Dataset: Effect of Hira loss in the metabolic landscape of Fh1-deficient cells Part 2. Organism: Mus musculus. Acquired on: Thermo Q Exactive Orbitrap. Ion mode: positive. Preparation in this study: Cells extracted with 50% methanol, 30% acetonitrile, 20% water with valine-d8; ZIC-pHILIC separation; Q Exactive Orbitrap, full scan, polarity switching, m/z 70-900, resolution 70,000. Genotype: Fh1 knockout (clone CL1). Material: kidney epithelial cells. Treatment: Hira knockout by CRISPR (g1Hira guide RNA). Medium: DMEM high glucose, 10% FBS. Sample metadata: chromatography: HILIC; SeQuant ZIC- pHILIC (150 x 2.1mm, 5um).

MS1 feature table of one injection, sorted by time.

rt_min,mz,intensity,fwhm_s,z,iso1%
15.59,157.170,4.9e5,237,-,-
15.59,103.131,1.5e5,340,-,-
15.61,175.094,3.1e5,15,-,-
15.61,831.027,1.8e5,20,-,-
15.61,706.225,1.4e5,14,-,-
15.63,175.125,5.2e5,16,-,-
15.63,175.097,3.1e5,14,-,-
15.63,175.142,2.4e5,15,-,-
15.63,175.138,1.9e5,6,-,-
15.63,175.104,1.6e5,6,-,-
15.65,197.101,1.2e6,15,-,-
15.65,349.230,3.8e5,9,-,-
15.65,129.139,3.6e5,14,-,-
15.65,317.059,3.3e5,14,-,-
15.65,826.932,1.9e5,22,-,-
15.65,597.294,1.7e5,18,-,-
15.67,158.092,7.1e5,16,-,-
15.67,116.071,5.3e5,18,-,-
15.67,149.023,5.1e5,320,-,-
15.67,830.861,2.6e5,14,3,105
15.67,127.098,2.0e5,17,-,-
15.67,203.223,1.7e5,9,-,-
15.67,157.108,1.6e5,10,-,-
15.67,277.199,1.5e5,205,-,-
15.67,371.212,1.3e5,6,-,-
15.69,130.097,7.4e5,16,-,-
15.69,295.077,3.6e5,16,-,-
15.69,219.082,2.1e5,16,-,-
15.69,70.064,2.0e5,14,-,-
15.69,212.180,1.3e5,37,-,-
15.72,368.196,5.1e5,16,-,-
15.72,826.851,2.8e5,5,-,-
15.72,175.057,2.3e5,11,-,-
15.72,175.131,2.0e5,16,-,-
15.72,618.323,2.0e5,14,-,-
15.72,254.994,1.4e5,151,-,-
15.72,767.334,1.4e5,14,-,-
15.72,787.012,1.3e5,20,-,-
15.72,767.260,1.3e5,14,-,-
15.74,709.160,2.7e5,14,-,-
15.74,112.087,1.5e5,34,-,-
15.76,708.944,3.4e5,14,-,-
15.78,708.872,2.4e5,19,-,-
15.78,661.682,1.8e5,11,-,-
15.78,709.231,1.6e5,14,-,-
15.80,158.081,1.6e5,327,-,-
15.80,708.655,1.4e5,11,-,-
15.82,332.005,3.8e5,367,-,-
15.82,361.222,1.4e5,324,-,-
15.84,98.984,8.5e5,15,-,-
15.84,404.236,2.7e5,315,-,-
15.84,400.223,1.5e5,14,-,-
15.86,212.126,1.4e5,36,-,-
15.91,763.478,2.5e5,19,-,-
15.99,212.066,1.3e5,25,-,-
15.99,826.766,1.2e5,21,-,-
16.01,830.945,2.3e5,5,-,-
16.01,618.073,2.1e5,14,-,-
16.01,831.280,1.2e5,24,-,-
16.06,123.040,3.9e5,208,-,-
16.06,714.558,1.3e5,8,-,-
16.06,767.102,1.2e5,10,-,-
16.08,708.729,1.4e5,55,-,-
16.10,111.067,1.8e5,219,-,-
16.10,787.211,1.6e5,9,-,-
16.10,661.882,1.2e5,18,-,-
16.16,98.984,7.1e5,10,-,-
16.16,827.101,2.0e5,15,-,-
16.16,212.179,1.2e5,54,-,-
16.18,203.007,2.0e5,121,-,-
16.21,212.126,1.2e5,33,-,-
16.23,763.400,2.0e5,19,-,-
16.23,156.077,1.4e5,93,-,-
16.25,763.247,1.6e5,7,-,-
16.25,709.088,1.4e5,12,-,-
16.27,617.947,1.4e5,14,-,-
16.31,262.907,3.1e5,108,-,-
16.33,276.196,6.9e5,322,-,-
16.33,708.801,2.1e5,22,-,-
16.35,830.945,2.0e5,19,-,-
16.35,332.185,1.4e5,329,-,-
16.38,346.031,3.3e5,292,-,-
16.38,218.186,2.9e5,60,-,-
16.40,763.478,1.5e5,41,-,-
16.40,827.017,1.5e5,12,-,-
16.42,858.713,1.4e5,8,-,-
16.42,709.087,1.4e5,41,-,-
16.46,88.076,7.3e5,291,-,-
16.46,98.984,7.0e5,9,-,-
16.51,661.682,1.2e5,21,-,-
16.53,212.065,1.3e5,12,-,-
16.55,354.035,1.4e5,111,-,-
16.55,661.815,1.3e5,9,-,-
16.57,98.984,7.6e5,8,-,-
16.57,164.067,3.2e5,213,-,-
16.57,826.768,1.6e5,10,-,-
16.61,183.975,1.2e5,109,-,-
16.65,827.018,1.4e5,15,-,-
16.68,216.066,2.2e5,118,-,-
16.72,763.554,1.7e5,27,-,-
16.74,98.984,7.6e5,8,-,-
16.76,217.107,3.5e5,346,-,-
16.80,98.984,7.1e5,10,-,-
16.85,425.214,2.1e5,109,-,-
16.89,706.222,1.5e5,20,-,-
16.91,831.278,1.3e5,14,-,-
16.93,661.815,1.8e5,8,-,-
17.00,212.126,1.4e5,54,-,-
17.02,279.159,3.4e5,371,-,-
17.04,98.984,8.5e5,8,-,-
17.06,256.165,1.7e5,204,-,-
17.06,826.935,1.3e5,17,-,-
17.14,111.117,6.7e5,256,1,9
17.17,763.169,1.5e5,10,-,-
17.19,98.984,7.3e5,14,-,-
17.19,142.948,6.5e5,115,-,-
17.19,661.749,1.5e5,6,-,-
17.21,287.149,1.4e5,142,-,-
17.27,139.018,2.1e5,253,-,-
17.27,826.685,1.2e5,11,-,-
17.34,708.874,2.2e5,9,-,-
17.34,177.054,1.8e5,196,-,-
17.36,98.984,7.5e5,5,-,-
17.36,250.051,5.9e5,87,-,-
17.36,241.154,5.6e5,320,-,-
17.36,344.034,3.6e5,281,-,-
17.36,831.028,2.7e5,10,-,-
17.36,763.400,1.7e5,10,-,-
17.38,235.080,3.3e5,132,-,-
17.40,212.112,1.3e5,23,-,-
17.44,135.102,3.7e5,332,-,-
17.46,143.040,1.9e5,106,-,-
17.46,253.179,1.6e5,137,-,-
17.49,212.118,1.5e5,6,-,-
17.49,215.023,1.5e5,359,-,-
17.49,826.936,1.3e5,12,-,-
17.49,709.087,1.2e5,17,-,-
17.51,300.195,1.8e5,23,-,-
17.53,98.984,7.3e5,12,-,-
17.53,152.128,1.4e5,125,-,-
17.55,164.930,7.3e5,72,-,-
17.55,332.999,3.9e5,367,-,-
17.55,240.142,2.9e5,319,-,-
17.55,200.172,2.6e5,222,-,-
17.55,236.073,2.5e5,140,-,-
17.55,284.889,1.3e5,77,-,-
17.61,186.944,1.8e5,26,-,-
17.61,144.927,1.4e5,49,-,-
17.61,306.871,1.3e5,29,-,-
17.64,186.912,5.0e5,6,-,-
17.64,226.904,4.5e5,5,-,-
17.64,266.897,3.8e5,5,-,-
17.64,140.971,1.9e5,41,-,-
17.64,204.922,1.4e5,5,-,-
17.64,202.922,1.2e5,20,-,-
17.66,89.107,5.1e5,10,-,-
17.68,72.081,5.0e5,14,-,-
17.68,129.139,5.0e5,185,-,-
17.68,405.199,1.9e5,13,-,-
17.68,261.121,1.9e5,10,-,-
17.68,112.112,1.6e5,138,-,-
17.70,147.168,3.4e5,10,-,-
17.72,129.957,1.2e6,4,-,-
17.74,256.059,3.2e5,13,-,-
17.74,252.025,2.7e5,20,-,-
17.76,166.975,4.3e5,23,-,-
17.76,128.980,2.1e5,7,-,-
17.76,253.059,1.9e5,10,-,-
17.76,243.120,1.4e5,6,-,-
17.78,128.936,6.0e5,7,-,-
17.78,296.051,2.1e5,10,-,-
17.80,128.993,1.2e6,5,-,-
17.80,128.912,8.5e5,5,-,-
17.80,215.125,5.4e5,28,-,-
17.80,298.922,4.9e5,18,-,-
17.82,229.141,1.4e6,25,-,-
17.82,209.973,8.5e5,18,-,-
17.82,801.815,7.4e5,14,-,-
17.82,789.819,5.0e5,16,-,-
17.82,128.978,3.9e5,5,-,-
17.82,104.008,3.9e5,11,-,-
17.82,128.927,3.5e5,6,-,-
17.82,250.949,3.1e5,9,-,-
17.82,234.817,1.7e5,7,-,-
17.85,309.203,1.3e6,22,-,-
17.85,128.946,1.2e6,15,-,-
17.85,234.905,1.0e6,18,-,-
17.85,601.847,8.4e5,15,-,-
17.85,718.802,6.4e5,14,-,-
17.85,128.942,6.4e5,18,-,-
17.85,168.938,4.9e5,19,-,-
17.85,699.796,4.3e5,10,-,-
17.85,227.125,3.0e5,5,-,-
17.85,812.805,2.9e5,11,-,-
17.85,186.957,2.7e5,10,-,-
17.85,235.016,2.4e5,10,-,-
17.85,209.942,2.3e5,12,-,-
17.87,749.802,1.1e6,7,-,-
17.87,128.994,9.3e5,6,-,-
17.87,348.990,6.5e5,22,-,-
17.87,645.810,5.1e5,10,-,-
17.87,728.322,4.1e5,13,-,-
17.87,678.816,3.9e5,9,-,-
17.87,717.330,3.8e5,9,-,-
17.87,843.303,3.7e5,9,-,-
17.87,605.792,3.2e5,11,-,-
17.87,531.832,3.1e5,14,-,-
17.87,292.876,2.9e5,11,-,-
17.87,793.765,2.6e5,11,-,-
17.87,292.921,2.5e5,14,-,-
17.87,633.349,2.4e5,8,-,-
17.87,678.785,2.0e5,14,-,-
17.87,792.295,1.5e5,11,-,-
17.87,208.933,1.5e5,16,-,-
17.89,864.784,1.3e6,12,-,-
17.89,169.980,1.2e6,19,-,-
17.89,844.775,1.1e6,14,-,-
17.89,665.820,1.1e6,14,-,-
17.89,895.785,1.1e6,14,-,-
17.89,581.838,9.8e5,11,-,-
17.89,747.829,6.8e5,9,-,-
17.89,102.974,5.9e5,15,-,-
17.89,656.801,5.8e5,12,-,-
17.89,705.838,5.8e5,12,-,-
17.89,603.820,5.7e5,12,-,-
17.89,771.783,5.6e5,8,-,-
17.89,813.775,5.5e5,10,-,-
17.89,802.783,5.5e5,12,-,-
17.89,550.838,5.3e5,11,-,-
17.89,801.313,5.0e5,15,-,-
17.89,687.801,4.4e5,15,-,-
17.89,873.802,4.3e5,8,-,-
17.89,667.792,4.3e5,12,-,-
17.89,519.838,4.1e5,5,-,-
17.89,697.322,4.1e5,11,2,56
17.89,316.921,3.8e5,15,-,-
17.89,621.856,3.6e5,10,-,-
17.89,142.967,3.5e5,5,-,-
17.89,655.331,3.4e5,10,-,-
17.89,855.766,3.3e5,9,-,-
17.89,759.322,3.3e5,10,2,103
17.89,888.739,2.7e5,9,-,-
17.89,897.756,2.7e5,9,-,-
17.89,352.984,2.7e5,13,-,-
17.89,624.331,2.4e5,6,-,-
17.89,253.962,1.6e5,14,-,-
17.89,236.933,1.5e5,12,-,-
17.89,357.908,1.4e5,8,-,-
17.89,79.647,1.2e5,12,-,-
17.91,674.838,1.4e6,14,-,-
17.91,696.821,1.3e6,11,1,17
17.91,780.802,1.3e6,14,-,-
17.91,707.811,1.2e6,12,-,-
17.91,764.738,1.2e6,12,-,-
17.91,106.972,1.1e6,20,-,-
17.91,791.794,1.0e6,11,-,-
17.91,612.838,9.9e5,15,-,-
17.91,826.740,9.7e5,12,-,-
17.91,833.785,9.1e5,12,-,-
17.91,698.765,8.5e5,14,-,-
17.91,623.829,8.1e5,12,-,-
17.91,541.820,6.8e5,12,-,-
17.91,875.775,6.3e5,12,-,-
17.91,561.829,6.3e5,10,-,-
17.91,634.820,6.1e5,14,2,43
17.91,812.305,6.0e5,10,-,-
17.91,770.312,5.9e5,11,2,48
17.91,539.847,5.3e5,11,-,-
17.91,583.810,5.2e5,7,-,-
17.91,663.847,5.0e5,10,-,-
17.91,739.313,4.5e5,10,2,139
17.91,729.793,4.3e5,12,-,-
17.91,831.811,3.9e5,18,-,-
17.91,885.294,3.7e5,11,2,172
17.91,528.855,3.7e5,12,-,-
17.91,802.817,3.4e5,11,-,-
17.91,310.207,3.1e5,5,-,-
17.91,302.905,3.1e5,12,-,-
17.91,848.720,3.1e5,11,-,-
17.91,865.287,3.0e5,9,-,-
17.91,675.340,2.6e5,14,-,-
17.91,835.758,1.5e5,16,-,-
17.91,70.315,1.5e5,14,-,-
17.91,708.313,1.4e5,11,-,-
17.93,742.757,9.9e5,12,-,-
17.93,234.930,9.5e5,18,-,-
17.93,559.856,6.9e5,9,-,-
17.93,157.084,6.4e5,22,-,-
17.93,105.042,5.3e5,16,-,-
17.93,168.953,5.0e5,13,-,-
17.93,590.856,4.8e5,9,-,-
17.93,824.766,4.2e5,9,-,-
17.93,234.955,4.2e5,10,-,-
17.93,823.294,4.1e5,10,-,-
17.93,740.784,3.5e5,10,-,-
17.93,477.846,2.5e5,9,-,-
17.93,70.316,2.0e5,14,-,-
17.93,84.963,1.3e5,16,-,-
17.95,128.914,1.0e6,16,-,-
17.95,398.885,8.6e5,16,-,-
17.95,128.963,7.1e5,18,-,-
17.95,185.115,6.2e5,18,-,-
17.95,593.832,5.0e5,12,1,45
17.95,854.294,3.7e5,12,-,-
17.95,317.916,2.8e5,12,-,-
17.95,594.804,2.7e5,14,-,-
17.95,896.288,2.5e5,12,-,-
17.95,128.925,2.4e5,9,-,-
17.95,168.969,2.4e5,11,-,-
17.95,274.957,2.4e5,14,-,-
17.95,442.876,1.9e5,12,-,-
17.95,234.820,1.9e5,15,-,-
17.95,342.896,1.2e5,9,-,-
17.97,350.987,7.8e5,18,-,-
17.97,170.950,6.9e5,19,-,-
17.97,98.984,5.2e5,7,-,-
17.97,234.902,4.1e5,18,-,-
17.97,781.303,3.5e5,10,-,-
17.97,171.099,2.4e5,21,-,-
17.97,248.931,1.3e5,16,-,-
17.97,827.741,1.2e5,10,-,-
17.97,104.992,1.2e5,9,-,-
17.99,625.801,2.4e5,10,-,-
18.01,128.971,7.6e5,13,-,-
18.01,234.881,2.5e5,5,-,-
18.03,79.021,1.3e6,11,-,-
18.03,273.167,3.2e5,18,-,-
18.03,84.911,2.3e5,8,-,-
18.03,230.144,1.5e5,11,-,-
18.05,670.803,7.7e5,6,-,-
18.05,502.813,6.9e5,6,-,-
18.05,568.784,6.1e5,6,-,-
18.05,710.822,4.7e5,6,-,-
18.05,228.007,4.6e5,8,-,-
18.05,816.786,4.4e5,6,-,-
18.05,546.803,4.4e5,5,-,-
18.05,754.785,4.0e5,5,-,-
18.05,692.785,3.8e5,9,-,-
18.05,838.767,3.3e5,5,-,-
18.05,652.768,3.1e5,5,-,-
18.05,714.767,2.5e5,5,-,-
18.05,142.948,2.0e5,10,-,-
18.05,140.971,1.2e5,6,-,-
18.08,564.839,1.3e6,6,-,-
18.08,542.857,1.3e6,8,-,-
18.08,502.838,1.2e6,6,-,-
18.08,648.821,1.0e6,6,-,-
18.08,586.821,1.0e6,6,-,-
18.08,524.821,7.1e5,6,-,-
18.08,732.803,7.0e5,6,-,-
18.08,626.839,5.1e5,6,-,-
18.08,608.802,4.5e5,6,-,-
18.08,330.876,4.3e5,6,-,-
18.08,630.784,4.2e5,5,-,-
18.08,794.806,2.8e5,6,-,-
18.08,436.841,2.8e5,6,-,-
18.08,374.866,2.7e5,6,-,-
18.08,374.892,2.6e5,8,-,-
18.08,608.776,2.5e5,5,-,-
18.08,358.853,2.2e5,6,-,-
18.10,224.912,1.4e6,8,-,-
18.10,228.910,1.2e6,8,-,-
18.10,478.794,7.8e5,5,-,-
18.10,580.813,7.2e5,6,-,-
18.10,518.813,7.0e5,6,-,-
18.10,456.812,6.7e5,6,-,-
18.10,664.795,5.7e5,4,-,-
18.10,540.794,4.8e5,6,-,-
18.10,686.777,4.7e5,5,-,-
18.10,602.795,4.3e5,6,-,-
18.10,584.758,3.4e5,5,-,-
18.10,518.786,3.4e5,5,-,-
18.10,748.776,3.2e5,5,-,-
18.10,624.776,3.0e5,5,-,-
18.10,458.875,2.9e5,6,-,-
18.10,726.794,2.9e5,5,-,-
18.10,646.758,2.5e5,5,-,-
18.10,642.813,2.5e5,6,-,-
18.10,730.742,1.7e5,5,-,-
18.10,810.775,1.4e5,8,-,-
18.12,412.848,1.2e6,8,-,-
18.12,434.830,1.1e6,6,-,-
18.12,412.822,1.1e6,6,-,-
18.12,496.831,8.6e5,8,-,-
18.12,558.831,8.0e5,8,-,-
18.12,596.787,5.5e5,8,-,-
18.12,494.768,4.9e5,6,-,-
18.12,80.954,4.3e5,14,-,-
18.12,680.769,4.0e5,6,-,-
18.12,374.827,3.3e5,5,-,-
18.12,618.768,3.3e5,6,-,-
18.12,702.750,2.8e5,5,-,-
18.12,160.893,2.3e5,9,-,-
18.12,414.846,2.0e5,6,-,-
18.12,346.850,1.5e5,6,-,-
18.12,436.828,1.2e5,5,-,-
18.14,388.804,1.2e6,6,-,-
18.14,96.928,1.0e6,5,-,-
18.14,284.876,8.4e5,9,-,-
18.14,450.804,7.9e5,6,-,-
